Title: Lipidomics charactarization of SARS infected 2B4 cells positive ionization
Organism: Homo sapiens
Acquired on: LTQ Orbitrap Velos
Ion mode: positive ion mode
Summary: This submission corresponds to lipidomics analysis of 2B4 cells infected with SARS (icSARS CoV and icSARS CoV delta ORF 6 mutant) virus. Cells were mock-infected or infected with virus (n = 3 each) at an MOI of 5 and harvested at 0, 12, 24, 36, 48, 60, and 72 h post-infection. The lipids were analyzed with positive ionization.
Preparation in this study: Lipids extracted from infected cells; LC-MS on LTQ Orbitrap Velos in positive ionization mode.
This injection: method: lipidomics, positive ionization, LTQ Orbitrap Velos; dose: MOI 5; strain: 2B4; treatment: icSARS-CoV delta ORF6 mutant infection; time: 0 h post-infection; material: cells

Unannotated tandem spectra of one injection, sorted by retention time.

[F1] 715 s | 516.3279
strong (>30%): 499.282 373.118
medium (5-30%): 498.341 460.225 507.413 481.232 119.062 461.148 414.280 470.314 486.256 494.477 279.087 280.076
weak (<5%): 453.223 423.269 457.267 309.198 119.998 443.297 471.303 396.243 400.233 375.205 327.259 395.275 429.235 397.247

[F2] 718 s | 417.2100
strong (>30%): 119.028 120.035 399.197 297.073
medium (5-30%): 121.031 296.073 279.089 347.238 361.120 126.966 400.227 132.977 295.068 371.159 278.076
weak (<5%): 400.981 357.246 127.983 281.080 91.025 343.195 253.165 134.081 280.090 328.950 389.172 128.997 381.242

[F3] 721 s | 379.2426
strong (>30%): 279.160
medium (5-30%): 361.235 349.244 259.152
weak (<5%): 323.154 261.118

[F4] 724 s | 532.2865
strong (>30%): 515.297
medium (5-30%): 514.291 497.253
weak (<5%): 532.280 459.312 413.200 381.176 486.286 398.260 513.255

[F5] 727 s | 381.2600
strong (>30%): 363.202 185.040
medium (5-30%): 364.192 280.118 335.196 325.137 279.109 321.150 345.213 281.123 349.185 362.229 307.133 353.192 261.182 311.118 339.207 346.227 337.223
weak (<5%): 291.132 255.190 231.107 351.263 247.143 293.098 263.131 269.110 305.122

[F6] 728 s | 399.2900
strong (>30%): 119.017
medium (5-30%): 279.076 381.198 111.014 299.119 129.003
weak (<5%): 133.009 343.110 263.106 363.255 171.064

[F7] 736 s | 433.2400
strong (>30%): 415.238 416.208 119.038 283.102 320.916
medium (5-30%): 253.096 322.900 377.159 363.249 398.230 387.213 397.228 299.109 359.172 405.210 414.402 209.055 173.086 265.101 373.170 319.017 266.143 388.297 333.113 259.106 389.239 375.249
weak (<5%): 361.218

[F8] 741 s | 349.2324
strong (>30%): 279.138 249.110
medium (5-30%): 331.209 321.213 319.197
weak (<5%): 261.128 221.116

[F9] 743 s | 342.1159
strong (>30%): 132.977 151.010 248.013 324.151 98.019 266.055
medium (5-30%): 323.162 235.036 193.038 178.006 202.051 116.019 265.128 281.095 325.139 97.004 219.073 296.121 173.973 150.035 285.123
weak (<5%): 110.002 91.033 237.111 243.142 127.995 249.138 295.156

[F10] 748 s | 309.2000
strong (>30%): 253.092 221.075 277.120
medium (5-30%): 291.143 263.148 114.981
weak (<5%): 281.160 193.046 161.060 231.218 227.194 259.117 239.100

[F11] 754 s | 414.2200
strong (>30%): 397.173 280.071 396.196
medium (5-30%): 279.066 263.088 132.988
weak (<5%): 379.180 133.996 119.120 342.204

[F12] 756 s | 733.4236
strong (>30%): 184.001 319.171
medium (5-30%): 185.000 221.072 716.314 249.138 715.221
weak (<5%): 698.362 703.377
